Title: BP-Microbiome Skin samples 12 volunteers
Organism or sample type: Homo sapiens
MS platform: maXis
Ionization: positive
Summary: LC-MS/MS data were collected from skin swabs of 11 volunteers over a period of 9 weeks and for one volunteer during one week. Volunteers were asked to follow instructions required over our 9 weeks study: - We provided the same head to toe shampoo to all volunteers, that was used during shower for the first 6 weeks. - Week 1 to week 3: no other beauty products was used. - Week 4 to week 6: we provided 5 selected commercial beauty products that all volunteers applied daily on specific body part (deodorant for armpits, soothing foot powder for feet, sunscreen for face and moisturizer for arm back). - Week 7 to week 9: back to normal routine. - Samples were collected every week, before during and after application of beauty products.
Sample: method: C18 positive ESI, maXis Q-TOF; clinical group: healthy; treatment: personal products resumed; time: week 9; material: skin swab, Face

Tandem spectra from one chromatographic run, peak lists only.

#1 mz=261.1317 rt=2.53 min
strong (>30%): 95.0897 108.0905 123.0813 123.1061 127.0769 127.0993 141.0884 147.0509 151.0749 155.0369 163.0664 180.1122 181.0847 197.1251 203.1375 207.1349 209.1080 223.0893 224.9012 225.1189 227.1274 243.0511 243.1283 245.1394 245.2161
medium (5-30%): 187.0938 188.2403 209.1483 210.1153 214.1398 220.9419 225.0414 228.1234 243.0790 245.0418 257.0285

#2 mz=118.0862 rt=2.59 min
strong (>30%): 118.0868
medium (5-30%): 80.0462

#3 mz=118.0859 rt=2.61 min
strong (>30%): 118.0866
medium (5-30%): 109.4569

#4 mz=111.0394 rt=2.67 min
strong (>30%): 87.0012 91.0297 96.0084 97.0279 99.0137 111.0390

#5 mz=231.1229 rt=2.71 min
strong (>30%): 93.0666 95.0835 111.0976 121.0655 126.9604 139.0767 149.1022 157.0907 157.1305 160.1350 165.0474 167.1086 175.0954 183.1476 185.1006 197.0693 213.0735 213.1109 215.1212
medium (5-30%): 130.0613 135.0783 149.9068 158.0914 175.0447 176.0930 179.1066 195.0207 197.1139 203.0298 214.1572 215.0338

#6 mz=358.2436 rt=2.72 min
strong (>30%): 103.0821 105.0309 121.0240 137.0958 163.0773 166.0782 167.1027 177.0678 197.1139 200.1397 211.1078 213.0706 216.1254 229.1167 266.2145 289.1393 297.1854 303.0986 307.1893 311.1881 313.2183 321.1985 328.9040 339.1786 341.2245 341.8527 342.2218 352.9158 358.2451
medium (5-30%): 148.0966 191.0738 201.1237 223.0953 228.1384 257.0859 305.1371

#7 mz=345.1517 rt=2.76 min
strong (>30%): 345.1539
medium (5-30%): 86.0950 105.0391 125.0970 135.0437 151.0383 151.0774 153.0533 154.0904 156.0212 163.0690 174.0678 179.0787 185.1682 197.0554 201.1225 210.0348 211.0758 213.1578 215.1459 217.0881 220.1921 222.2707 245.1882 262.1532 263.1068 287.1923 290.0393 293.1283 297.2061 304.0686 310.1221 313.0707 327.1328 327.1760 337.1937

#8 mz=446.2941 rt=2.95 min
strong (>30%): 101.0697 109.0641 133.0848 136.0689 139.0510 144.0626 167.1045 181.0526 183.0966 183.1450 185.0736 185.1592 205.0830 221.1192 238.9836 251.1632 262.1145 280.1046 298.1801 311.0969 311.1390 322.1576 334.0942 337.9898 386.2357 388.2660 394.2349 400.1498 402.0648 402.2203 421.0175 429.2701 430.2767 444.1751 444.6931 446.2966

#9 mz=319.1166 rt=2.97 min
strong (>30%): 101.0617 107.0679 109.0621 130.0613 132.0823 135.0807 137.0587 142.1246 143.1051 149.0596 151.0457 151.1165 157.0907 172.0411 176.1037 177.0529 177.0891 184.0987 203.1065 217.1203 219.1373 225.0564 226.0647 227.0649 238.9960 245.0761 251.0720 265.1400 273.1074 274.1185 287.0845 287.1485 291.9756 298.0670 302.1617 303.1369

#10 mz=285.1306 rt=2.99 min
strong (>30%): 84.0397 113.0591 118.0637 123.1216 149.1023 163.1477 175.1184 203.1432 205.1599 207.1522 208.0085 209.1225 209.1483 215.1135 221.1252 236.2259 239.1159 251.1251 252.1219 265.1454 266.1465 267.0911 267.1203 267.1691 267.2308 269.1613 283.1472 285.1279
medium (5-30%): 166.1218 224.9729 249.1604

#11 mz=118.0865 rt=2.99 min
strong (>30%): 118.0864
medium (5-30%): 118.0659 118.1210
weak (<5%): 118.1415

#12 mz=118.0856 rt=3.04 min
strong (>30%): 118.0859
medium (5-30%): 98.9544

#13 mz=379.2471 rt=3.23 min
strong (>30%): 89.0606 125.0925 133.0862 141.0954 153.0900 155.0913 164.9630 166.0884 171.0957 177.1180 181.0471 189.1107 191.0682 192.0422 199.1273 215.0658 221.1398 233.0740 244.9141 247.0373 247.1507 248.1427 255.1229 260.8767 263.0808 269.0894 281.0568 301.1566 313.1162 316.0638 323.1573 336.1976 337.1569 361.0925 362.2170 363.2262

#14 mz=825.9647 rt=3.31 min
strong (>30%): 125.1658 194.9178 205.0472 209.9970 222.0482 228.9106 245.8950 267.9036 291.1402 301.1082 310.0387 337.8945 339.9402 353.1076 388.6575 389.1514 394.0964 395.0994 403.0297 409.2271 417.1721 438.2646 445.0995 451.1424 501.2104 569.1321 582.9539 613.8303 718.1963 761.2450 791.7380 821.9235 822.0511 823.2859 824.2675 825.9597

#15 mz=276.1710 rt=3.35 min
strong (>30%): 94.0607 232.1789 232.2401 276.1720
medium (5-30%): 87.0419 92.9151 103.0780 118.0528 162.0955 163.1476 166.8219 185.1221 191.0819 192.0945 197.1166 203.0751 203.1289 205.0572 205.1028 213.1401 223.1397 233.1805 233.8485 241.1796 243.1595 251.1693 257.2484 259.1521 259.1969 260.2029 261.1272 268.7796

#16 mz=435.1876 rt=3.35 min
strong (>30%): 84.0414 92.0606 107.0483 110.0691 125.1125 133.0641 134.0704 137.0981 167.0697 175.1130 181.0515 182.0479 187.1019 191.1424 219.1077 231.0964 233.0796 241.0346 242.0294 249.1131 251.0857 252.0996 260.1836 277.1049 283.0900 285.1105 331.0742 367.1503 380.2451 387.1541 400.1735 417.1553 419.2448 433.1650 435.1878
medium (5-30%): 189.0539

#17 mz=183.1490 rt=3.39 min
strong (>30%): 156.1393 159.9691 183.1469
medium (5-30%): 100.0741 103.0760 111.9331 125.0569 137.0887 141.9562 142.9646 157.1404 177.9780

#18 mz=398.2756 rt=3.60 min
strong (>30%): 103.0756 129.0900 161.1150 171.1165 178.1593 181.1247 183.1207 192.0615 217.1640 220.0739 222.8993 255.0213 265.1354 321.1165 380.1882 381.2457 398.2734
medium (5-30%): 87.0438 139.0439 143.9528 161.0570 173.1142 183.1019 185.0978 189.0512 195.0650 200.0271 204.0451 211.1308 223.0863 240.1466 297.2059 335.1377 341.1767 381.2782 382.2531

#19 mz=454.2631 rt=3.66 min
strong (>30%): 89.0565 91.0581 113.0569 133.0886 139.0415 139.0696 147.1111 153.0555 155.0467 165.0856 193.0821 197.1166 202.1102 215.1415 225.1396 232.1341 233.0648 246.1413 251.1230 256.0954 263.2258 281.1334 299.1555 303.1088 319.1850 333.1209 385.2731 399.1957 407.2270 414.2474 444.2905 446.1613 451.2289 451.3705 452.2746 454.2645

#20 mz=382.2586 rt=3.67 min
strong (>30%): 290.2083 382.2599
medium (5-30%): 99.0434 123.0465 134.1050 174.0965 177.1074 190.0940 192.1744 203.1261 207.0490 215.1299 221.1041 223.1486 262.2206 267.0779 275.0636 279.1106 303.2024 308.2178 309.1224 313.1865 333.2081 335.1850 339.0649 346.2478 349.2076 359.0593 360.2430 362.2266 363.1693 365.1993 365.2331 366.2063 380.1921 380.2160

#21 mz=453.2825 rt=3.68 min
strong (>30%): 111.0808 133.1008 139.1142 140.0678 156.0707 162.0804 163.0765 191.0984 203.0298 211.1019 221.0895 222.0246 229.0400 234.8954 235.1027 236.8830 249.1037 269.0861 281.0401 297.1305 323.2216 358.9764 375.2006 378.1560 399.1760 401.1205 407.1549 414.1684 435.2665 435.3150 436.2737 437.2458 451.2244 451.2636 451.3410 453.2789

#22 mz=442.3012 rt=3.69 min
strong (>30%): 103.0774 147.1030 442.3013
medium (5-30%): 85.0633 104.0775 108.0946 109.0786 121.0983 130.0930 147.0605 173.0698 185.1060 193.0892 199.0696 204.0622 217.1438 226.1670 235.0967 253.1076 259.1107 262.0662 268.0047 277.1414 279.1173 298.1148 304.1620 317.3056 323.2575 377.1865 387.2599 389.2694 392.2480 409.2575 425.2757 430.7318 440.2592

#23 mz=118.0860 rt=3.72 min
strong (>30%): 118.0865

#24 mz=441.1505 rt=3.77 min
strong (>30%): 93.0685 95.0872 117.0677 131.0719 149.0584 151.0671 161.0569 167.0658 168.1364 195.1204 197.1249 211.1306 225.0769 234.1738 258.0683 285.1070 293.2115 308.1967 311.6754 329.2571 335.1011 339.1819 361.0583 361.2358 364.2116 389.1823 395.0835 399.2393 399.7876 401.8531 407.2549 424.1964 425.1591 425.3108 439.1931 439.2554

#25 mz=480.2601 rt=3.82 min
strong (>30%): 107.0482 137.0585 151.1163 189.1248 263.1645 283.1696 284.1780 343.2330 358.0165 393.1892 439.2348 473.9540
medium (5-30%): 97.1022 102.0713 124.0806 126.1016 157.0855 177.1153 178.1194 201.0376 212.0792 232.1189 235.1344 243.1501 244.1462 295.6929 297.1064 339.1197 349.2062 372.8668 397.1647 424.1720 438.1190 443.2310 444.2862 471.3048

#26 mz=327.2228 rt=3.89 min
strong (>30%): 76.0370 81.0703 141.0529 146.1098 150.0601 152.0734 153.0900 165.0677 170.0831 171.1191 181.0471 186.1134 191.1067 200.0384 207.1177 208.1862 209.1165 212.0098 221.0689 232.1432 241.0902 249.1916 251.1631 257.1910 275.2681 282.1787 291.1575 295.1908 296.2026 309.1993 311.3177 313.1936 316.9586 325.2082 325.2405 325.2727

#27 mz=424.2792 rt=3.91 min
strong (>30%): 97.1023 99.0790 148.0626 163.0993 180.9936 181.0846 199.0779 211.1019 231.1236 251.2009 289.2338 297.1647 301.2256 352.2512 355.6883 363.1731 364.1739 373.2291 378.2702 387.1698 387.2324 388.4342 391.2760 409.2208 424.2799
medium (5-30%): 101.0576 180.1068 225.0412 249.1131 269.0111 277.1810 323.1894 399.1600 407.2110 408.2506 417.1634

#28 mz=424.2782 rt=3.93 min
strong (>30%): 424.2823
medium (5-30%): 84.9899 101.0576 107.0842 110.0669 125.0613 125.0994 149.0414 152.0807 154.1247 156.0731 161.1301 175.1129 179.0651 188.0656 196.1075 199.1087 211.1307 213.1023 215.1765 229.1512 231.1235 232.1254 282.1308 321.1911 335.1812 335.8585 351.2445 378.2772 380.2849 381.1266 387.2148 388.0855 394.1832 401.1482 408.1862

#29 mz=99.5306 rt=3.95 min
strong (>30%): 88.0225 90.5258 99.5326
medium (5-30%): 96.0083
weak (<5%): 87.7016

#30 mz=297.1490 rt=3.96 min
strong (>30%): 99.0809 110.0691 121.1026 125.0568 128.0108 147.1159 162.9876 167.1455 179.1104 191.0984 195.1566 200.0777 209.1194 210.1238 213.0895 222.1223 223.0714 236.0820 237.0911 237.1247 238.0992 277.2140 278.0753 279.1454 280.1401 295.2111 297.1520
medium (5-30%): 199.1087 205.1597 208.0886 218.9105 245.1599 268.0923 279.1390 282.0774

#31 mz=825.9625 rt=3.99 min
strong (>30%): 145.0568 167.0659 188.0766 201.0912 207.0661 209.0762 211.0932 225.1098 255.1546 276.1625 286.1385 291.1064 296.6817 315.1914 327.2295 331.1247 335.9073 337.1020 357.1482 366.1530 385.2554 387.9093 428.5106 433.2394 435.2485 444.8018 470.2610 486.2589 612.1913 714.3392 731.6627 800.3250 802.6155 802.7169 817.2625 824.4294

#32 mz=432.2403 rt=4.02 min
strong (>30%): 95.0505 139.1206 140.0725 144.1198 151.1164 155.0690 155.1086 165.0933 196.1243 209.1165 223.1308 227.1349 229.0852 232.2735 278.2212 279.1102 279.1504 293.1246 293.2133 294.7845 302.1752 311.2221 317.1108 354.2090 377.2375 380.2502 395.2409 413.1333 413.2061 432.2401
medium (5-30%): 176.1009 211.1366 304.1238 352.0946 356.1572 395.2063

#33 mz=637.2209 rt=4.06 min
strong (>30%): 130.0703 137.0655 185.0653 189.1277 207.9567 210.1584 212.1371 220.0680 223.0922 231.1024 245.1412 266.0847 324.2016 349.1725 351.0695 365.1419 395.0679 403.3132 406.2248 428.1651 440.1311 446.7620 465.3339 556.2872 585.0390 617.3273 625.2006 633.0087 635.3466 635.4267 637.2233
medium (5-30%): 159.0927 279.1869 313.1548 441.1577 466.2863

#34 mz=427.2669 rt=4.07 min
strong (>30%): 427.2645
medium (5-30%): 99.0414 105.0858 117.0928 127.0750 137.0562 140.0675 157.1404 169.0890 171.1087 186.9415 201.1223 208.1001 220.1181 224.1743 241.1858 266.2144 272.7540 274.0557 289.0715 291.1980 311.0161 329.1202 341.2023 370.1159 377.2714 380.1920 392.2045 393.2312 393.2643 395.2401 407.1348 408.1985 411.2526 425.2485 425.2814

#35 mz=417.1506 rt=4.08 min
strong (>30%): 93.0685 131.0902 134.0290 149.0294 155.1012 163.0333 181.0488 191.0682 209.1108 219.0929 223.1100 227.1665 238.1545 241.1611 257.1400 261.1561 271.1018 271.7634 294.1704 300.0674 330.1127 339.1198 345.2514 346.2441 353.1173 355.2198 358.1407 359.1421 363.2034 363.2542 367.2494 383.2565 398.9019 399.2832 402.2321 415.3398

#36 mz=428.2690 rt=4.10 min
strong (>30%): 89.0602 105.0328 115.0888 131.0538 133.0847 134.0819 135.1220 140.0677 149.0608 153.1293 165.0855 166.0652 166.0883 167.0717 177.1126 179.0651 183.0991 186.1377 210.1526 216.9648 219.1105 221.1219 227.1794 248.1319 252.0585 275.1162 291.1911 313.1758 317.1672 353.0462 375.2582 378.2283 395.1033 400.1216 413.2948 426.1517

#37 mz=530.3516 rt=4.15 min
strong (>30%): 89.0565 103.0760 155.1036 165.0728 271.1313 480.3373 511.3033 530.3527
medium (5-30%): 133.0825 139.0720 140.0848 141.0954 147.0990 153.1244 169.1071 177.1100 183.0969 204.0507 209.1338 221.1309 227.1545 241.1117 251.1725 278.1946 279.1769 336.0955 337.2189 374.0578 398.8225 430.0222 432.2759 474.2571 476.2810 498.9966 499.2542 507.5008

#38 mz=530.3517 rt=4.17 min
strong (>30%): 99.0889 103.0791 127.1105 148.1062 177.1100 212.1632 301.1221 394.2464 403.2094 455.8669 476.3330 530.3528
medium (5-30%): 88.9721 91.0562 147.0990 208.1947 221.0570 222.0482 227.9372 237.1646 269.1317 287.1987 331.0814 343.1880 346.9287 358.1068 377.1129 441.1493 477.2446 477.3401 491.2646 492.2918 495.2818 498.3618 527.2141 528.1821

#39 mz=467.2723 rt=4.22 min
strong (>30%): 449.2628 467.2743
medium (5-30%): 83.0982 97.1049 113.0971 123.0509 133.0825 140.0537 155.1037 163.0765 167.0633 171.1191 181.0659 193.1264 213.1663 228.1384 233.1408 261.1080 269.1644 271.1117 312.0969 313.9962 319.0963 319.1566 324.1265 351.2297 389.1555 393.2682 402.2640 404.2960 406.1287 412.2328 415.2007 431.2599 433.1817 446.2412

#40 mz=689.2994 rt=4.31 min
strong (>30%): 689.3011
medium (5-30%): 107.0946 143.1074 183.0777 196.0743 197.0804 208.1318 222.1461 224.1476 251.9609 280.1711 293.0703 293.2166 318.1458 322.1184 328.2122 341.1364 343.2067 359.1386 387.2326 408.1465 433.2025 434.2127 471.0938 480.2418 505.1993 516.9085 533.1190 581.6832 617.3079 625.2407 634.3052 651.2998 661.9205 669.3058 685.8798
